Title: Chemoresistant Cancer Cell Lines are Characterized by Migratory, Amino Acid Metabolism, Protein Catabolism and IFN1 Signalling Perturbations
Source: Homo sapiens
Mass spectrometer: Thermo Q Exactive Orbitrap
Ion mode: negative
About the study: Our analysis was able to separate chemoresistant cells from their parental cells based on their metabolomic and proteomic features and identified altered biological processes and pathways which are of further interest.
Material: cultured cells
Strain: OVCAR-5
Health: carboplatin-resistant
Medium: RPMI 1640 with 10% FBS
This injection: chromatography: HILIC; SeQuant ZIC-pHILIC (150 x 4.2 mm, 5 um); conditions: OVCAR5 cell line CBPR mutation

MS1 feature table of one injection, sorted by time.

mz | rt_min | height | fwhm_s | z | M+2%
107.9338 | 19.41 | 9.7e5 | 275 | - | -
278.7969 | 19.43 | 3.2e5 | 68 | - | -
94.9803 | 19.52 | 1.9e6 | 5 | - | -
94.9803 | 19.59 | 1.9e6 | 9 | - | -
616.9813 | 19.61 | 4.6e5 | 12 | - | -
289.0094 | 19.61 | 2.5e5 | 14 | - | -
579.0257 | 19.64 | 1.8e6 | 12 | 1 | 8
94.9804 | 19.72 | 1.8e6 | 8 | - | -
248.0228 | 19.84 | 2.6e5 | 14 | - | -
94.9804 | 19.90 | 1.9e6 | 16 | - | -
481.9760 | 20.05 | 3.0e5 | 42 | - | -
94.9804 | 20.21 | 1.9e6 | 19 | - | -
100.9853 | 20.21 | 1.0e6 | 66 | - | -
302.0512 | 20.21 | 6.4e5 | 8 | 1 | -
159.5273 | 20.21 | 5.2e5 | 7 | 2 | -
96.9694 | 20.22 | 1.6e6 | 8 | - | -
358.0178 | 20.22 | 3.3e5 | 8 | - | -
96.9353 | 20.30 | 6.8e5 | 86 | - | -
204.9129 | 20.33 | 2.9e5 | 45 | - | -
96.9694 | 20.38 | 1.7e6 | 10 | - | -
96.9353 | 20.38 | 6.6e5 | 7 | - | -
216.7951 | 20.42 | 7.3e5 | 93 | - | -
330.6618 | 20.42 | 5.7e5 | 54 | - | -
90.9711 | 20.42 | 4.3e5 | 49 | - | -
216.9809 | 20.44 | 2.4e5 | 12 | - | -
238.7561 | 20.50 | 5.3e5 | 91 | - | -
334.6570 | 20.50 | 3.8e5 | 65 | - | -
328.6643 | 20.50 | 2.4e5 | 51 | - | -
332.6594 | 20.52 | 6.9e5 | 63 | - | -
96.9354 | 20.58 | 6.6e5 | 76 | - | -
100.9854 | 20.62 | 1.1e6 | 29 | - | -
90.9711 | 20.69 | 4.5e5 | 7 | - | -
96.9694 | 20.83 | 1.8e6 | 27 | - | -
156.9429 | 20.89 | 2.9e5 | 160 | - | -
90.9711 | 20.92 | 4.6e5 | 12 | - | -
100.9854 | 20.93 | 9.2e5 | 10 | - | -
96.9694 | 20.98 | 1.9e6 | 8 | - | -
137.9537 | 21.00 | 3.0e5 | 141 | - | -
96.9694 | 21.03 | 1.9e6 | 5 | - | -
90.9711 | 21.12 | 4.7e5 | 5 | - | -
96.9694 | 21.14 | 2.1e6 | 5 | - | -
230.9784 | 21.14 | 2.4e5 | 13 | - | -
487.3047 | 21.19 | 2.3e5 | 15 | 1 | 42
96.9694 | 21.20 | 2.2e6 | 5 | - | -
683.2662 | 21.20 | 4.0e5 | 72 | 1 | -
285.1540 | 21.20 | 2.4e5 | 11 | 1 | -
228.9806 | 21.22 | 3.7e5 | 12 | - | -
90.9711 | 21.23 | 4.5e5 | 8 | - | -
100.9854 | 21.33 | 8.7e5 | 13 | - | -
90.9711 | 21.33 | 4.5e5 | 4 | - | -
96.9694 | 21.47 | 2.2e6 | 18 | - | -
90.9711 | 21.56 | 4.5e5 | 13 | - | -
100.9854 | 21.58 | 8.3e5 | 8 | - | -
96.9694 | 21.78 | 2.6e6 | 11 | - | -
105.9356 | 21.80 | 8.4e5 | 23 | - | -
90.9711 | 21.80 | 4.6e5 | 10 | - | -
94.9804 | 21.83 | 1.6e6 | 25 | - | -
94.9804 | 21.89 | 1.7e6 | 13 | - | -
90.9711 | 21.89 | 4.8e5 | 10 | - | -
145.0980 | 21.92 | 1.4e6 | 17 | 1 | -
100.9854 | 22.00 | 8.3e5 | 7 | - | -
90.0275 | 22.00 | 2.6e5 | 120 | - | -
94.9804 | 22.11 | 1.6e6 | 20 | - | -
90.9711 | 22.11 | 4.3e5 | 8 | - | -
176.8933 | 22.12 | 2.3e5 | 110 | - | -
216.9279 | 22.14 | 2.5e5 | 111 | - | -
105.9357 | 22.22 | 7.2e5 | 7 | - | -
90.9711 | 22.25 | 4.2e5 | 10 | - | -
194.9460 | 22.34 | 3.2e5 | 92 | - | -
94.9928 | 22.36 | 2.7e5 | 13 | - | -
90.9711 | 22.38 | 4.0e5 | 7 | - | -
105.9356 | 22.39 | 7.6e5 | 15 | - | -
94.9804 | 22.52 | 1.5e6 | 82 | - | -
96.9353 | 22.52 | 3.2e5 | 254 | - | -
90.9711 | 22.61 | 4.1e5 | 7 | - | -
105.9357 | 22.72 | 7.2e5 | 15 | - | -
100.9853 | 22.82 | 6.8e5 | 62 | - | -
90.9711 | 22.85 | 4.7e5 | 15 | - | -
153.0667 | 22.91 | 4.2e5 | 59 | - | -
105.9356 | 22.97 | 7.0e5 | 27 | - | -
94.9928 | 23.01 | 3.8e5 | 57 | - | -
172.9577 | 23.05 | 2.9e5 | 48 | - | -
96.9693 | 23.13 | 2.5e6 | 5 | - | -
521.3262 | 23.19 | 3.9e5 | 16 | 1 | -
445.1921 | 23.19 | 3.0e5 | 20 | - | -
271.0809 | 23.21 | 7.1e5 | 30 | - | -
131.0823 | 23.22 | 2.4e6 | 25 | 1 | -
174.1008 | 23.22 | 3.9e5 | 24 | - | -
156.0775 | 23.22 | 2.7e5 | 22 | - | -
347.2153 | 23.24 | 1.2e6 | 19 | 1 | 3
195.0859 | 23.24 | 7.6e5 | 30 | 1 | -
253.0280 | 23.24 | 2.9e5 | 28 | - | -
369.1975 | 23.27 | 5.5e5 | 20 | - | -
183.1123 | 23.29 | 5.6e5 | 23 | - | -
257.0864 | 23.29 | 2.4e5 | 26 | - | -
105.9356 | 23.30 | 7.4e5 | 22 | - | -
229.0614 | 23.30 | 2.8e5 | 30 | - | -
293.0630 | 23.33 | 3.1e5 | 38 | - | -
90.9711 | 23.41 | 4.3e5 | 11 | - | -
94.9928 | 23.58 | 4.5e5 | 19 | - | -
90.9711 | 23.60 | 4.3e5 | 4 | - | -
105.9356 | 23.63 | 6.7e5 | 25 | - | -
96.9693 | 23.64 | 2.3e6 | 7 | - | -
90.9711 | 23.71 | 4.1e5 | 8 | - | -
96.9694 | 23.74 | 2.4e6 | 11 | - | -
212.7999 | 23.79 | 4.1e5 | 159 | - | -
216.7951 | 23.86 | 3.5e5 | 139 | - | -
90.9711 | 23.90 | 4.4e5 | 17 | - | -
230.7659 | 23.96 | 2.4e6 | 207 | - | -
96.9694 | 23.97 | 2.2e6 | 6 | - | -
94.9804 | 23.97 | 1.3e6 | 26 | - | -
236.7585 | 23.97 | 1.2e6 | 210 | - | -
105.9356 | 23.99 | 5.9e5 | 7 | - | -
238.7561 | 24.07 | 2.4e5 | 144 | - | -
105.9356 | 24.10 | 6.1e5 | 6 | - | -
105.9357 | 24.23 | 5.5e5 | 5 | - | -
96.9694 | 24.24 | 2.1e6 | 42 | - | -
100.9854 | 24.26 | 6.3e5 | 48 | - | -
90.9711 | 24.26 | 4.3e5 | 21 | - | -
330.6618 | 24.27 | 3.9e5 | 144 | - | -
94.9804 | 24.37 | 1.3e6 | 31 | - | -
334.6570 | 24.39 | 2.7e5 | 137 | - | -
105.9356 | 24.50 | 5.4e5 | 10 | - | -
332.6594 | 24.54 | 4.6e5 | 168 | - | -
90.9711 | 24.54 | 4.5e5 | 14 | - | -
90.9711 | 24.62 | 4.0e5 | 5 | - | -
105.9356 | 24.73 | 5.5e5 | 8 | - | -
105.9356 | 24.80 | 5.0e5 | 5 | - | -
96.9694 | 24.88 | 1.9e6 | 15 | - | -
100.9854 | 24.88 | 5.6e5 | 24 | - | -
94.9928 | 25.05 | 5.7e5 | 185 | - | -
96.9694 | 25.13 | 1.8e6 | 23 | - | -
94.9804 | 25.16 | 1.1e6 | 62 | - | -
90.9711 | 25.19 | 4.4e5 | 32 | - | -
100.9853 | 25.24 | 5.5e5 | 10 | - | -
105.9356 | 25.29 | 5.0e5 | 18 | - | -
105.9356 | 25.51 | 4.8e5 | 8 | - | -
100.9853 | 25.62 | 5.8e5 | 6 | - | -
100.9854 | 25.69 | 5.3e5 | 10 | - | -
105.9356 | 25.69 | 4.9e5 | 35 | - | -
118.9333 | 26.01 | 6.4e5 | 216 | - | -
105.9356 | 26.24 | 5.2e5 | 5 | - | -
100.9853 | 26.40 | 5.7e5 | 39 | - | -
105.9356 | 26.43 | 5.2e5 | 23 | - | -
90.9711 | 26.47 | 4.7e5 | 84 | - | -
100.9853 | 26.50 | 5.8e5 | 9 | - | -
100.9853 | 26.69 | 6.1e5 | 11 | - | -
105.9356 | 26.82 | 5.1e5 | 11 | - | -
94.9804 | 26.85 | 1.2e6 | 46 | - | -
100.9853 | 26.93 | 6.0e5 | 16 | - | -
90.9711 | 26.94 | 4.2e5 | 8 | - | -
138.8599 | 26.97 | 2.9e5 | 9 | - | -
136.8625 | 26.99 | 2.4e6 | 8 | - | -
174.8280 | 26.99 | 2.4e6 | 5 | - | -
176.8253 | 26.99 | 5.8e5 | 5 | - | -
208.9342 | 27.01 | 2.4e6 | 5 | - | -
403.6607 | 27.01 | 1.8e6 | 6 | - | -
401.6627 | 27.01 | 1.8e6 | 6 | - | -
316.7258 | 27.01 | 1.7e6 | 7 | - | -
293.1754 | 27.01 | 1.4e6 | 9 | 1 | -
127.8970 | 27.01 | 1.2e6 | 7 | - | -
405.6584 | 27.01 | 9.8e5 | 6 | - | -
227.7931 | 27.01 | 9.4e5 | 7 | - | -
210.9312 | 27.01 | 9.0e5 | 5 | - | -
399.6648 | 27.01 | 7.8e5 | 6 | - | -
154.9471 | 27.01 | 7.3e5 | 8 | - | -
197.8518 | 27.01 | 7.3e5 | 4 | - | -
232.9242 | 27.01 | 6.8e5 | 5 | - | -
383.6972 | 27.01 | 5.7e5 | 6 | - | -
286.9115 | 27.01 | 5.6e5 | 4 | - | -
218.8276 | 27.01 | 5.6e5 | 6 | - | -
195.8549 | 27.01 | 5.3e5 | 5 | - | -
173.8294 | 27.01 | 4.8e5 | 6 | - | -
199.8494 | 27.01 | 4.7e5 | 4 | - | -
385.6948 | 27.01 | 4.3e5 | 6 | - | -
173.9571 | 27.01 | 3.8e5 | 8 | - | -
235.9532 | 27.01 | 3.7e5 | 6 | - | -
98.9666 | 27.01 | 3.6e5 | 8 | - | -
318.7236 | 27.01 | 3.5e5 | 6 | - | -
381.6989 | 27.01 | 3.0e5 | 6 | - | -
167.8364 | 27.02 | 2.3e6 | 6 | - | -
171.8311 | 27.02 | 1.6e6 | 6 | - | -
170.9966 | 27.02 | 1.2e6 | 6 | - | -
492.5933 | 27.02 | 5.3e5 | 6 | - | -
494.5914 | 27.02 | 4.0e5 | 6 | - | -
490.5954 | 27.02 | 4.0e5 | 6 | - | -
484.8788 | 27.02 | 3.8e5 | 5 | 1 | -
139.0068 | 27.02 | 3.3e5 | 9 | - | -
407.6562 | 27.02 | 3.2e5 | 6 | - | -
125.0353 | 27.02 | 2.8e5 | 8 | - | -
122.0358 | 27.02 | 2.8e5 | 9 | - | -
121.0405 | 27.02 | 2.5e5 | 22 | - | -
111.0197 | 27.02 | 2.4e5 | 7 | - | -
157.1231 | 27.04 | 5.5e5 | 9 | - | -
113.0354 | 27.04 | 3.7e5 | 8 | - | -
414.8746 | 27.04 | 3.1e5 | 6 | 1 | -
312.8896 | 27.04 | 2.4e5 | 5 | - | -
171.1387 | 27.05 | 9.3e5 | 8 | 1 | -
330.9003 | 27.05 | 6.6e5 | 6 | - | -
426.8883 | 27.05 | 4.8e5 | 6 | 1 | -
